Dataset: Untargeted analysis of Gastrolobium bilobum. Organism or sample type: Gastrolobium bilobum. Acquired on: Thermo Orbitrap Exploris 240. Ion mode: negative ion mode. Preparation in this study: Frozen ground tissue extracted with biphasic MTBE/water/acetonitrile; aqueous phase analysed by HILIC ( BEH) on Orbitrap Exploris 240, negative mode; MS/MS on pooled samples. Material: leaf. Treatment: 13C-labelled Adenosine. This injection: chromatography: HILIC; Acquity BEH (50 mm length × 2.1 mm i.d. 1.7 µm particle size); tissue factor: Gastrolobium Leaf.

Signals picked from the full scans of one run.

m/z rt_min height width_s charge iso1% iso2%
132.8678 1.20 6.4e5 4 - - -
61.9884 1.21 3.6e6 6 - - -
91.0036 1.22 4.2e7 1 - - -
241.8990 1.22 1.3e6 4 - - -
216.8769 1.22 1.1e6 5 - - -
276.0361 1.22 1.0e6 2 - - -
214.8800 1.22 3.4e6 5 - - -
146.9660 1.22 9.5e5 5 - - -
91.0036 1.23 4.2e7 1 1 2 -
112.9856 1.25 2.3e6 2 - - -
92.0070 1.25 9.9e5 2 - - -
187.8610 1.25 4.0e6 9 1 3 70
61.9884 1.26 3.4e6 5 - - -
112.9856 1.26 2.3e6 3 - - -
92.0070 1.26 1.0e6 3 - - -
132.8679 1.27 9.1e5 3 - - -
117.0193 1.27 7.2e5 1 - - -
91.0036 1.27 4.3e7 2 - - -
386.1305 1.27 1.1e6 3 1 17 4
91.0036 1.28 4.2e7 0 - - -
132.8678 1.28 9.9e5 1 - - -
292.0675 1.28 7.9e5 2 1 11 -
309.0575 1.29 4.3e6 2 1 11 3
103.0036 1.29 7.8e5 1 - - -
364.0887 1.29 8.6e5 2 1 20 8
309.0464 1.29 1.6e6 2 1 14 5
117.0193 1.30 7.5e6 2 1 9 1
91.0036 1.30 4.5e7 1 1 2 1
112.9856 1.30 2.3e6 1 - - -
132.8678 1.30 1.2e6 1 - - -
91.0036 1.31 4.4e7 0 - - -
132.8679 1.31 1.2e6 2 - - -
91.0036 1.32 4.4e7 1 - - -
103.0037 1.32 1.4e6 4 1 6 -
134.8652 1.32 9.1e5 8 - - -
245.1295 1.32 8.2e5 1 1 16 -
186.0560 1.32 8.1e5 1 1 12 -
291.1351 1.32 7.3e5 1 1 14 -
162.8391 1.33 1.4e6 7 - - -
112.9856 1.33 2.4e6 2 - - -
61.9884 1.33 3.3e6 1 - - -
61.9884 1.34 3.5e6 1 - - -
151.0261 1.34 8.7e6 1 - - -
91.0036 1.35 4.5e7 1 1 2 -
265.0190 1.35 9.4e5 2 1 10 -
214.0218 1.35 3.5e6 2 - - -
92.0069 1.35 1.0e6 1 - - -
151.0261 1.36 1.1e7 1 1 6 -
296.9564 1.36 9.1e5 2 1 10 14
91.0036 1.36 4.5e7 1 - - -
112.9856 1.36 2.7e6 2 - - -
87.0087 1.37 1.0e6 2 1 11 -
475.1821 1.38 6.3e5 1 1 23 -
92.0069 1.38 1.1e6 1 - - -
103.0037 1.38 6.5e5 1 - - -
157.0367 1.39 2.2e7 2 1 5 1
112.9856 1.39 2.5e6 1 - - -
235.9261 1.39 6.7e5 3 - - -
315.0808 1.39 2.6e6 2 1 8 -
271.0296 1.39 6.4e5 2 1 8 -
193.0134 1.40 1.5e6 2 1 5 -
92.0070 1.40 1.1e6 2 - - -
190.9284 1.40 2.0e6 21 - - -
220.0323 1.40 2.2e6 3 - - -
146.9386 1.40 8.0e5 21 - - -
61.9884 1.40 3.5e6 3 - - -
132.8679 1.41 1.0e6 1 - - -
91.0036 1.41 4.6e7 2 - - -
461.1665 1.41 1.1e6 1 1 24 8
478.1567 1.41 6.7e5 1 1 22 7
132.8678 1.42 1.6e6 1 - - -
61.9884 1.42 3.9e6 2 - - -
214.8800 1.42 1.0e6 3 - - -
187.8610 1.43 3.8e6 3 1 3 69
132.8679 1.43 1.6e6 1 - - -
160.8420 1.43 2.6e6 3 1 3 105
164.8361 1.43 9.7e5 3 1 4 -
91.0036 1.44 4.6e7 2 - - -
112.9856 1.44 3.0e6 3 - - -
686.1572 1.46 1.1e6 2 - - -
91.0036 1.46 4.6e7 1 - - -
61.9884 1.46 3.2e6 1 - - -
226.9964 1.46 1.1e6 14 - - -
112.9856 1.47 3.0e6 2 - - -
77.0044 1.47 6.7e5 1 - - -
91.0036 1.48 4.7e7 1 1 2 -
623.1616 1.48 3.9e6 2 1 32 8
92.0070 1.49 1.1e6 1 - - -
77.0044 1.49 2.5e6 1 1 2 -
387.1662 1.50 1.5e6 1 1 20 3
91.0036 1.50 4.6e7 1 1 2 -
61.9884 1.50 3.2e6 1 - - -
132.8678 1.50 2.0e6 1 - - -
112.9856 1.50 3.2e6 2 - - -
61.9884 1.53 3.8e6 1 - - -
91.0036 1.53 4.9e7 2 - - -
132.8679 1.53 2.4e6 1 - - -
61.9884 1.54 4.0e6 7 - - -
112.9856 1.54 3.3e6 2 - - -
91.0036 1.54 4.9e7 1 - - -
187.8610 1.55 3.7e6 7 - - -
91.0036 1.55 4.7e7 1 1 2 -
189.8581 1.56 2.6e6 7 - - -
191.0197 1.57 2.4e6 2 1 7 -
112.9856 1.57 3.4e6 1 - - -
129.0193 1.57 6.6e5 2 - - -
334.1020 1.57 9.0e5 1 1 8 -
307.0830 1.57 7.4e5 1 1 8 32
91.0036 1.59 4.9e7 1 - - -
112.9856 1.59 3.4e6 1 - - -
331.0672 1.60 1.5e6 1 1 18 5
112.9856 1.61 3.4e6 1 - - -
91.0036 1.61 4.8e7 1 - - -
187.0379 1.61 7.0e5 2 1 7 40
229.9372 1.62 7.4e5 9 - - -
112.9856 1.62 3.7e6 1 - - -
134.8653 1.62 2.3e6 10 - - -
136.8630 1.62 9.3e5 10 - - -
231.9316 1.63 1.4e7 8 - - -
232.9313 1.63 1.7e6 7 1 16 -
100.9336 1.63 6.5e5 2 - - -
187.9418 1.63 1.5e6 8 - - -
144.9235 1.63 6.5e5 4 - - -
112.9856 1.63 3.6e6 1 - - -
132.8679 1.63 2.8e6 3 - - -
169.8340 1.64 1.4e6 2 - - -
167.8367 1.64 1.1e6 1 - - -
171.8314 1.64 7.2e5 1 - - -
213.8798 1.64 6.6e5 1 - - -
215.1401 1.64 6.6e5 1 1 10 -
261.8925 1.64 1.5e6 1 - - -
263.8894 1.64 1.1e6 1 - - -
265.8510 1.64 1.0e6 1 - - -
315.8334 1.64 7.1e5 1 - - -
297.8692 1.64 2.0e6 1 1 9 98
267.8478 1.64 7.2e5 1 - - -
439.6843 1.65 2.6e6 1 - - -
441.6814 1.65 2.5e6 1 - - -
443.6784 1.65 1.6e6 0 - - -
179.8405 1.65 1.3e6 1 - - -
181.8375 1.65 1.2e6 1 - - -
437.6874 1.65 1.1e6 1 - - -
215.8686 1.65 8.1e5 1 - - -
205.8397 1.65 1.0e7 1 - - -
207.8368 1.65 9.0e6 1 - - -
209.8338 1.65 2.7e6 1 - - -
91.0037 1.65 5.4e7 3 1 2 -
92.9280 1.65 7.7e5 1 - - -
197.8080 1.66 2.7e8 2 1 2 48
195.8110 1.66 2.3e8 2 - - -
193.8157 1.66 1.3e7 2 - - -
153.8686 1.66 6.6e6 1 - - -
164.8361 1.66 4.9e6 3 - - -
176.8367 1.66 2.5e6 1 - - -
203.7991 1.66 2.4e6 2 - - -
221.8425 1.66 1.5e6 1 - - -
158.8468 1.66 9.2e5 2 - - -
154.8688 1.66 8.1e5 1 - - -
234.8508 1.66 7.8e5 1 - - -
255.8223 1.66 7.1e7 1 - - -
257.8192 1.66 6.8e7 1 - - -
201.8021 1.66 2.8e7 2 - - -
259.8162 1.66 2.5e7 1 - - -
160.8421 1.66 1.6e7 3 1 3 98
202.0788 1.66 1.0e7 2 1 14 -
174.8396 1.66 7.5e6 1 - - -
256.8220 1.66 4.8e6 1 - - -
253.8269 1.66 4.3e6 1 - - -
155.8657 1.66 4.1e6 1 - - -
261.8131 1.66 3.3e6 1 - - -
219.8455 1.66 2.4e6 1 - - -
232.8537 1.66 1.3e6 1 - - -
199.7928 1.66 8.4e5 2 - - -
285.8141 1.66 7.8e5 1 - - -
134.8947 1.66 7.7e5 1 - - -
157.8628 1.66 7.1e5 1 - - -
172.8425 1.67 6.9e6 1 - - -
196.8114 1.67 4.8e6 2 - - -
258.8189 1.67 4.4e6 1 1 18 35
199.8094 1.67 2.6e6 1 - - -
80.9749 1.67 2.6e6 1 - - -
199.8171 1.67 1.1e6 2 - - -
175.8398 1.67 9.4e5 1 - - -
156.8658 1.67 7.1e5 1 - - -
82.9719 1.67 1.1e6 1 - - -
173.8426 1.67 9.4e5 1 - - -
166.8333 1.67 7.5e5 1 - - -
108.9020 1.67 9.7e5 1 - - -
132.8679 1.68 1.1e6 1 - - -
134.8654 1.68 7.4e5 1 - - -
128.9596 1.70 2.1e7 1 1 2 8
296.8823 1.70 1.7e6 2 1 7 23
380.8438 1.70 9.8e5 2 1 7 29
212.9209 1.70 8.6e5 1 1 4 14
91.0036 1.70 4.4e7 1 - - -
91.0036 1.71 4.7e7 1 - - -
91.0036 1.72 4.7e7 1 - - -
378.2035 1.72 1.6e6 1 1 19 -
112.9856 1.73 4.1e6 1 - - -
132.8678 1.73 2.0e6 2 - - -
